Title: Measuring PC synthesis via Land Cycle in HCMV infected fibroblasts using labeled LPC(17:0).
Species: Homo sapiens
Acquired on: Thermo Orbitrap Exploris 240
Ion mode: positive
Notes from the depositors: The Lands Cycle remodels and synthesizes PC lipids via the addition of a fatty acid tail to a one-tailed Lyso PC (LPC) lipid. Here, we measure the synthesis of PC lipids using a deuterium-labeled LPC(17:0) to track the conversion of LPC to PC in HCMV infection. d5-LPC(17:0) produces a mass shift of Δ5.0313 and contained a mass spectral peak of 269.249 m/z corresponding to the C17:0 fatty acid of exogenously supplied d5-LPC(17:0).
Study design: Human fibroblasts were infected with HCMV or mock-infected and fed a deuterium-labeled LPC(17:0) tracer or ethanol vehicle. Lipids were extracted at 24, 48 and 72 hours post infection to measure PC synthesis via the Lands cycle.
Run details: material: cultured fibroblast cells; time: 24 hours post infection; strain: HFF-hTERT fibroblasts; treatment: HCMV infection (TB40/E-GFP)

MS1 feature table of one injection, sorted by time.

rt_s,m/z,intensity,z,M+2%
119,824.3169,9.9e4,-,-
119,662.5051,7.4e4,-,-
119,414.2849,5.3e4,-,-
119,483.3525,5.1e4,-,-
119,413.2662,4.9e4,-,-
120,440.2813,1.8e5,-,-
120,419.2403,1.5e5,-,-
120,658.5107,1.2e5,-,-
120,656.5139,8.0e4,-,-
120,544.5908,8.0e4,-,-
120,774.4275,7.8e4,-,-
120,482.6382,7.5e4,-,-
120,329.0051,5.8e4,-,-
120,282.1051,5.4e4,-,-
121,706.3063,1.6e5,1,-
121,542.5939,1.1e5,-,-
121,366.7210,9.7e4,-,-
121,400.6781,5.0e4,-,-
121,439.2849,4.9e4,-,-
122,558.4209,5.5e5,-,-
122,424.6797,7.5e4,-,-
122,776.4244,6.5e4,-,-
123,530.2383,1.8e5,-,-
123,413.2170,9.8e4,-,-
123,668.2544,7.6e4,-,-
123,491.1739,5.9e4,-,-
123,600.5522,6.7e4,-,-
123,395.2063,5.1e4,-,-
123,387.0973,5.1e4,-,-
124,308.7623,9.8e4,-,-
124,368.7180,8.7e4,-,-
124,426.6767,8.6e4,-,-
125,540.5968,7.9e4,-,-
125,209.0597,6.3e4,-,-
125,652.4938,4.7e4,-,-
126,310.7593,5.4e4,-,-
126,536.5769,4.8e4,-,-
128,343.2954,8.0e4,-,-
128,710.4520,4.8e4,-,-
128,594.5353,6.0e4,-,-
